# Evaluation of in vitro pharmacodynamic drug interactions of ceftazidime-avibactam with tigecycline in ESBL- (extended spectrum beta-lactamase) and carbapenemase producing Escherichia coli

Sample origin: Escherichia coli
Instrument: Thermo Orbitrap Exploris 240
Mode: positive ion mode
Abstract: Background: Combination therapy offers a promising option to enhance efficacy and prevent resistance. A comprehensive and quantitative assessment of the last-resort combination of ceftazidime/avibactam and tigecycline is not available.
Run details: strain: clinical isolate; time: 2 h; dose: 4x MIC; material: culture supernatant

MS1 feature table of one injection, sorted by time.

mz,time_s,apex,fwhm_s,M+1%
445.302,179,2.3e6,12,21
362.211,179,8.7e5,12,-
721.448,179,8.1e5,11,44
580.370,179,7.9e5,13,29
219.149,179,7.3e5,14,-
266.151,179,6.9e5,13,-
229.148,179,6.9e5,12,-
219.113,179,5.9e5,11,-
85.076,180,1.2e6,8,-
241.105,180,9.5e5,11,-
416.215,180,5.4e5,11,-
132.102,181,4.6e6,5,-
622.380,181,1.7e6,10,38
235.144,181,1.0e6,11,-
735.391,181,8.3e5,12,50
607.380,181,7.7e5,23,-
521.173,181,7.6e5,13,-
513.268,181,7.1e5,13,47
658.379,181,6.6e5,6,-
624.396,181,6.4e5,9,48
719.433,181,5.7e5,15,53
261.090,182,3.2e6,18,-
120.081,182,3.2e6,19,-
245.128,182,8.9e5,14,-
189.102,183,6.0e5,10,-
229.147,184,1.0e6,27,-
699.391,184,9.1e5,21,37
385.280,184,5.0e5,10,-
285.134,185,3.5e6,19,16
150.058,185,2.5e6,93,-
318.145,185,6.8e5,7,-
358.143,185,5.1e5,18,-
525.270,186,2.4e6,14,29
229.162,186,1.3e6,34,-
273.144,187,7.1e5,42,-
174.123,187,5.3e5,18,-
287.171,188,3.8e6,8,12
396.195,188,1.6e6,12,23
229.147,188,1.3e6,26,-
556.333,188,1.1e6,13,-
104.053,188,9.1e5,9,-
315.210,189,1.3e6,15,-
342.213,190,1.0e6,11,-
227.125,190,5.3e5,10,-
429.282,191,9.9e5,14,28
120.081,192,1.4e6,7,-
415.255,192,1.4e6,72,21
104.053,192,1.3e6,7,-
357.165,192,9.4e5,13,-
362.244,192,5.1e5,10,-
229.164,193,5.1e5,28,-
231.162,195,1.5e6,32,-
487.312,195,8.7e5,21,-
70.065,197,3.7e6,45,-
556.370,197,2.4e6,18,34
619.344,197,7.7e5,18,-
227.175,198,9.3e5,20,-
293.647,198,6.5e5,21,38
346.233,199,1.5e6,26,-
313.154,199,8.3e5,12,25
120.081,200,1.4e6,10,-
641.422,200,8.0e5,23,43
655.438,200,5.1e5,13,55
586.286,201,9.5e5,54,-
305.149,202,2.2e6,13,16
185.128,202,1.2e6,18,-
249.090,202,1.2e6,16,-
186.087,203,3.4e6,9,10
266.044,203,6.5e5,9,-
479.253,203,5.0e5,10,-
578.354,204,1.2e6,46,-
417.216,204,9.9e5,21,24
724.353,204,7.2e5,10,37
231.162,204,2.8e6,9,-
643.438,205,2.5e6,18,37
726.369,205,1.6e6,10,33
584.322,205,6.7e5,7,-
297.126,206,6.4e6,16,-
87.100,206,6.6e5,13,-
403.150,208,3.7e6,19,25
413.275,208,2.9e6,22,30
213.160,209,3.4e6,34,-
459.260,209,2.9e6,51,-
632.441,209,2.3e6,17,-
359.160,209,1.8e6,13,-
445.302,209,1.2e6,14,31
259.165,209,1.1e6,14,-
231.157,209,9.4e5,33,-
298.130,209,8.9e5,15,-
231.153,209,5.9e5,7,-
633.312,210,1.2e6,16,-
231.124,210,7.2e5,11,-
317.220,211,9.5e5,14,-
87.100,211,7.7e5,4,-
73.084,211,5.3e5,7,-
231.162,212,4.1e6,18,-
231.216,212,1.1e6,12,-
619.474,212,5.8e5,6,-
631.438,213,6.1e6,17,-
550.334,213,2.8e6,18,35
437.369,213,1.6e6,9,29
364.186,213,6.3e5,11,-
298.212,213,6.3e5,14,-
104.109,214,1.8e6,8,-
542.390,214,8.5e5,7,-
105.104,214,6.7e5,16,-
272.196,214,6.1e5,8,-
579.357,214,5.9e5,18,-
617.422,214,5.6e5,12,-
171.149,215,4.4e6,17,13
532.370,215,1.2e6,16,-
245.128,215,8.8e5,12,-
566.354,216,2.6e6,13,-
302.207,216,2.2e6,18,-
238.138,216,1.6e6,43,-
121.065,216,1.4e6,9,-
229.097,216,9.7e5,12,-
281.099,216,9.0e5,11,-
138.091,216,5.1e5,10,-
651.406,217,2.5e6,12,36
338.204,217,2.0e6,20,19
482.297,217,1.2e6,21,-
229.162,217,8.6e5,7,-
219.149,217,1.4e6,13,21
557.401,217,1.2e6,23,-
497.242,217,1.0e6,13,-
653.420,217,7.6e5,14,-
598.323,217,5.6e5,21,56
399.260,218,4.0e6,21,24
547.389,218,3.0e6,21,-
247.144,218,2.2e6,13,20
236.116,218,1.3e6,25,-
354.179,218,1.2e6,17,27
629.422,218,8.7e5,20,49
585.407,218,8.4e5,11,46
548.365,218,8.1e5,28,-
72.079,219,3.1e6,18,-
564.338,219,1.6e6,16,34
567.358,219,9.4e5,14,-
760.470,219,5.1e5,15,-
270.182,220,2.1e6,10,-
231.121,220,1.6e6,21,-
270.179,220,6.5e5,8,-
570.302,221,6.4e5,16,-
358.173,221,6.1e5,9,-
232.167,222,5.2e6,29,10
185.165,222,4.0e6,33,15
271.189,222,3.7e6,12,10
460.263,222,8.6e5,36,-
461.333,222,6.1e5,16,-
374.147,222,5.1e5,11,-
493.292,223,6.2e5,6,-
200.128,224,8.9e5,17,-
231.162,225,5.8e6,21,-
231.176,225,5.0e6,22,-
112.087,225,2.9e6,9,-
342.249,225,1.0e6,12,-
69.070,225,7.0e5,11,-
270.183,226,1.8e6,13,-
120.081,226,1.7e6,17,-
86.095,226,1.0e6,31,-
639.419,226,9.7e5,11,-
562.380,226,6.3e5,27,-
253.152,226,5.4e5,15,-
522.336,226,5.1e5,9,-
385.244,227,3.3e6,18,-
304.299,227,2.1e6,76,-
270.184,227,1.1e6,7,-
231.180,228,1.9e6,15,-
231.217,228,1.3e6,14,-
723.391,228,1.1e6,14,40
231.124,228,1.0e6,15,-
228.417,228,8.9e5,34,-
279.133,228,7.3e5,17,-
73.084,228,5.5e5,6,-
461.242,229,3.0e6,21,29
196.097,229,6.2e5,21,-
249.126,230,9.9e5,32,-
386.248,230,7.2e5,17,-
222.095,230,5.8e5,19,-
352.163,230,5.4e5,16,-
493.229,232,1.7e6,19,28
627.406,232,1.4e6,13,38
271.176,232,1.2e6,18,-
259.129,232,7.0e5,17,-
231.219,232,6.1e5,5,-
257.186,232,6.1e5,25,-
221.092,233,4.4e6,18,-
542.354,233,1.5e6,18,35
221.103,233,9.4e5,19,-
160.133,234,3.1e6,18,12
330.166,234,5.1e5,33,-
72.081,236,3.0e6,5,-
120.081,236,1.8e6,6,-
270.202,236,5.6e5,7,-
512.334,237,5.9e5,21,-
131.118,238,2.5e6,17,7
426.202,238,1.9e6,23,-
779.512,238,7.7e5,10,54
639.405,239,6.1e5,15,-
